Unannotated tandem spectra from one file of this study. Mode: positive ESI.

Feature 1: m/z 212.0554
++++ (> 70 %): 91.055. ++ (10–30 %): 182.083, 77.039, 133.087, 123.046. + (≤ 10 %): 165.055.

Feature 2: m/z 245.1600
++++ (> 70 %): 84.045. +++ (30–70 %): 84.082, 70.066, 130.051, 110.072. ++ (10–30 %): 167.998, 140.003, 72.082, 95.050. + (≤ 10 %): 152.058, 119.050, 129.103, 210.079.

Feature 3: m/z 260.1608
++++ (> 70 %): 107.052.

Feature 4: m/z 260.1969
++++ (> 70 %): 84.960. ++ (10–30 %): 91.055. + (≤ 10 %): 133.087, 123.046, 182.083, 77.040.

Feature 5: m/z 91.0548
++++ (> 70 %): 91.055. ++ (10–30 %): 77.040.

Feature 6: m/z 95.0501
++++ (> 70 %): 84.960. ++ (10–30 %): 91.055. + (≤ 10 %): 77.040.

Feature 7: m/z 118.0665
++++ (> 70 %): 84.045. +++ (30–70 %): 84.081, 91.055, 110.072. ++ (10–30 %): 95.050, 77.040.

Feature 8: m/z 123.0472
++++ (> 70 %): 91.055. ++ (10–30 %): 119.050, 77.040, 123.045. + (≤ 10 %): 92.058.

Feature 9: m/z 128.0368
++++ (> 70 %): 84.045. +++ (30–70 %): 91.055, 110.072. ++ (10–30 %): 95.050, 119.050, 77.040, 123.045.

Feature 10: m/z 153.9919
++++ (> 70 %): 84.960. ++ (10–30 %): 91.055. + (≤ 10 %): 95.050, 119.050, 133.087, 77.040, 123.045.

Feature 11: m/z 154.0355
++++ (> 70 %): 84.960. ++ (10–30 %): 68.983. + (≤ 10 %): 70.066, 66.020, 110.072.

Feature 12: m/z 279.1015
++++ (> 70 %): 84.960. +++ (30–70 %): 84.045. ++ (10–30 %): 84.081, 70.066, 91.055, 110.072, 89.061. + (≤ 10 %): 72.082, 95.050, 119.050, 152.058, 133.087, 77.040, 123.045, 102.128, 57.071, 182.083.

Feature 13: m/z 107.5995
++++ (> 70 %): 84.961. +++ (30–70 %): 86.097. ++ (10–30 %): 70.066, 91.055, 89.061. + (≤ 10 %): 72.082, 95.050, 77.040, 102.128.

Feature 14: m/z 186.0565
++++ (> 70 %): 84.960. ++ (10–30 %): 91.055, 110.072. + (≤ 10 %): 95.050, 133.087, 119.050, 77.040, 182.083, 123.044.

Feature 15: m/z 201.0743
++++ (> 70 %): 136.063. +++ (30–70 %): 84.960. ++ (10–30 %): 86.097. + (≤ 10 %): 137.065, 69.071.

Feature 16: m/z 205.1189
++++ (> 70 %): 136.063. +++ (30–70 %): 84.960. + (≤ 10 %): 89.061, 137.065, 69.071.

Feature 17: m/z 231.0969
++++ (> 70 %): 136.063. +++ (30–70 %): 84.960. ++ (10–30 %): 86.097, 70.066, 84.081. + (≤ 10 %): 89.061, 72.081, 137.065, 69.071, 152.059.

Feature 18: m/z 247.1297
++++ (> 70 %): 136.063. +++ (30–70 %): 84.960. + (≤ 10 %): 137.065, 69.071.

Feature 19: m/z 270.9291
++++ (> 70 %): 136.063. +++ (30–70 %): 84.960. ++ (10–30 %): 86.097, 70.066, 84.081. + (≤ 10 %): 89.061, 72.081, 137.065, 69.071, 152.059.

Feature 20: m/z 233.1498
++++ (> 70 %): 136.063. +++ (30–70 %): 84.961. + (≤ 10 %): 89.060, 137.065.

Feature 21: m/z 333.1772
++++ (> 70 %): 136.063. ++ (10–30 %): 86.097. + (≤ 10 %): 89.060, 137.065.

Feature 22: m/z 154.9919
++++ (> 70 %): 84.960. +++ (30–70 %): 84.081. ++ (10–30 %): 68.983. + (≤ 10 %): 70.066, 66.020, 110.072.

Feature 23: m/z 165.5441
++++ (> 70 %): 136.063. + (≤ 10 %): 137.065.

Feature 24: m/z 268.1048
++++ (> 70 %): 136.063. +++ (30–70 %): 84.961. + (≤ 10 %): 137.065.

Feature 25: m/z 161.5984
++++ (> 70 %): 136.063. +++ (30–70 %): 84.960. + (≤ 10 %): 72.081, 89.060, 57.071, 137.065, 75.027.

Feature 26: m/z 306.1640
++++ (> 70 %): 136.063. +++ (30–70 %): 84.960. ++ (10–30 %): 86.097, 84.082, 70.066. + (≤ 10 %): 72.081, 89.060, 152.058, 57.071, 137.065, 75.027.

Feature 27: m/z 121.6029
++++ (> 70 %): 84.960. +++ (30–70 %): 86.097. ++ (10–30 %): 72.082, 89.061, 84.045. + (≤ 10 %): 102.128, 69.070, 75.027, 110.072.

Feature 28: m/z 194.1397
++++ (> 70 %): 136.063. +++ (30–70 %): 84.082. + (≤ 10 %): 89.060, 152.058, 72.082, 137.065, 156.982, 75.027.

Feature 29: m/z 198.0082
++++ (> 70 %): 84.082. ++ (10–30 %): 152.058, 72.082, 137.065, 156.982, 75.027. + (≤ 10 %): 129.103, 102.128, 138.971.

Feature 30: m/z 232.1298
++++ (> 70 %): 136.063. + (≤ 10 %): 89.060, 152.058, 137.065, 156.982, 75.027.

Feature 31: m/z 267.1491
++++ (> 70 %): 84.960. +++ (30–70 %): 84.081, 70.066. ++ (10–30 %): 152.058, 72.082, 89.061. + (≤ 10 %): 156.982, 102.128, 129.103, 75.027, 138.971.

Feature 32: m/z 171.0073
++++ (> 70 %): 84.960. +++ (30–70 %): 84.081. ++ (10–30 %): 68.983, 155.902. + (≤ 10 %): 70.066, 66.020, 110.072.

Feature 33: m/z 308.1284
++++ (> 70 %): 136.063. +++ (30–70 %): 84.960. + (≤ 10 %): 89.060, 152.058, 72.082, 137.065, 156.982, 75.027.

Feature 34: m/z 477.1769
++++ (> 70 %): 136.063. +++ (30–70 %): 84.960. ++ (10–30 %): 86.097, 70.066. + (≤ 10 %): 89.060, 72.082, 84.045, 137.065, 75.027.

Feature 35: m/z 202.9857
++++ (> 70 %): 84.960, 84.081. +++ (30–70 %): 86.097, 70.066. ++ (10–30 %): 152.058, 89.061, 72.082. + (≤ 10 %): 57.071, 102.128, 156.983, 129.103, 133.087, 69.070, 138.971, 121.066.

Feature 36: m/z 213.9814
++++ (> 70 %): 136.063, 84.960. +++ (30–70 %): 84.081, 86.097. ++ (10–30 %): 70.066, 152.058, 89.061, 72.082. + (≤ 10 %): 84.045, 57.071, 102.128, 156.983, 137.064, 129.103, 75.027, 133.087, 69.070.

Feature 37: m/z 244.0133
++++ (> 70 %): 84.960, 84.081. +++ (30–70 %): 70.066. ++ (10–30 %): 152.058, 89.061, 72.082. + (≤ 10 %): 102.128, 156.983, 129.103, 69.070, 138.971, 121.066.

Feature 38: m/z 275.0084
++++ (> 70 %): 136.063, 84.960. +++ (30–70 %): 84.081. ++ (10–30 %): 152.058, 89.061, 72.082. + (≤ 10 %): 57.071, 102.128, 156.983, 137.064, 129.103, 69.070.

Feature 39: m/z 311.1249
++++ (> 70 %): 84.081. ++ (10–30 %): 152.058, 89.061, 72.082. + (≤ 10 %): 102.128, 156.983, 129.103, 138.971, 121.066, 97.970.

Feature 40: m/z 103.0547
++++ (> 70 %): 84.960, 84.082. ++ (10–30 %): 89.060, 72.081. + (≤ 10 %): 84.045, 69.070.

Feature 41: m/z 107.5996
++++ (> 70 %): 84.960, 84.082. +++ (30–70 %): 70.066. ++ (10–30 %): 89.060, 72.081. + (≤ 10 %): 102.128.

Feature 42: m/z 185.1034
++++ (> 70 %): 84.960. +++ (30–70 %): 84.081. ++ (10–30 %): 68.983, 155.902. + (≤ 10 %): 70.066, 66.020, 110.072.

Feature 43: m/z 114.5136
++++ (> 70 %): 84.960, 84.082. +++ (30–70 %): 86.097, 70.066. ++ (10–30 %): 89.061, 72.081. + (≤ 10 %): 57.071, 84.045, 102.128, 69.070.

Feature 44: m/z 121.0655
++++ (> 70 %): 84.082. ++ (10–30 %): 89.060. + (≤ 10 %): 121.066, 85.085.

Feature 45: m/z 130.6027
++++ (> 70 %): 84.960, 84.082. +++ (30–70 %): 70.066. ++ (10–30 %): 89.060, 72.081. + (≤ 10 %): 57.071, 102.128, 69.070.

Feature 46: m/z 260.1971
++++ (> 70 %): 84.082. ++ (10–30 %): 152.058, 72.081. + (≤ 10 %): 129.103, 156.983, 69.070.

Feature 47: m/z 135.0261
++++ (> 70 %): 84.960, 84.082. +++ (30–70 %): 86.097, 70.066. ++ (10–30 %): 89.060, 72.081. + (≤ 10 %): 57.071, 102.128, 129.103, 133.087, 69.070.

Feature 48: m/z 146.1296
++++ (> 70 %): 84.960, 84.082. +++ (30–70 %): 70.066. ++ (10–30 %): 89.060, 72.081. + (≤ 10 %): 57.071, 102.128, 129.103, 133.087, 69.070.

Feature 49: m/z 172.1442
++++ (> 70 %): 84.960, 84.082. +++ (30–70 %): 86.097, 70.066. ++ (10–30 %): 152.058, 89.061, 72.081. + (≤ 10 %): 57.071, 133.087, 129.103, 102.128.

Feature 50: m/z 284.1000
++++ (> 70 %): 84.082. ++ (10–30 %): 152.058, 72.081. + (≤ 10 %): 156.982, 129.103, 138.971, 121.066, 85.085.

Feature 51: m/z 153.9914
++++ (> 70 %): 84.960, 84.081. +++ (30–70 %): 86.097, 70.066. ++ (10–30 %): 152.058, 89.061, 72.081, 132.103, 125.072. + (≤ 10 %): 133.087, 129.103, 102.128, 69.070.

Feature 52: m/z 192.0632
++++ (> 70 %): 84.960. +++ (30–70 %): 84.082. + (≤ 10 %): 70.066, 110.072.

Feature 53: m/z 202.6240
++++ (> 70 %): 84.081. ++ (10–30 %): 152.058.

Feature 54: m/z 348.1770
++++ (> 70 %): 84.081. +++ (30–70 %): 70.066. ++ (10–30 %): 152.058, 72.081. + (≤ 10 %): 129.103, 156.983.

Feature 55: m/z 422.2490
++++ (> 70 %): 84.960, 84.081. +++ (30–70 %): 86.097, 70.066. ++ (10–30 %): 132.103, 125.072.

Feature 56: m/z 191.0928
++++ (> 70 %): 84.081. ++ (10–30 %): 152.058, 125.072, 89.060, 72.081. + (≤ 10 %): 74.061, 129.104, 69.071.

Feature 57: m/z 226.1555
++++ (> 70 %): 84.082. +++ (30–70 %): 70.066. ++ (10–30 %): 125.072, 72.081, 152.058, 74.061. + (≤ 10 %): 57.071, 129.104.

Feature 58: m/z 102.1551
++++ (> 70 %): 84.960. +++ (30–70 %): 86.097, 84.082, 70.066. ++ (10–30 %): 72.081, 89.060. + (≤ 10 %): 57.071, 74.061, 84.045, 69.070.

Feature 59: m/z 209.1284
++++ (> 70 %): 84.082. ++ (10–30 %): 125.072, 72.081, 74.061.

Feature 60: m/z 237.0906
++++ (> 70 %): 84.960. +++ (30–70 %): 84.082. ++ (10–30 %): 132.103, 125.072, 136.064, 72.081, 89.060, 152.058. + (≤ 10 %): 57.071, 74.061, 102.128.

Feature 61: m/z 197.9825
++++ (> 70 %): 84.960. +++ (30–70 %): 84.081. ++ (10–30 %): 68.983, 155.902. + (≤ 10 %): 70.066, 185.913, 66.020, 110.072.

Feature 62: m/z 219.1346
++++ (> 70 %): 70.066. +++ (30–70 %): 72.081. ++ (10–30 %): 125.072, 57.071, 133.087, 74.061.

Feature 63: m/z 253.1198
++++ (> 70 %): 112.053. +++ (30–70 %): 87.101.
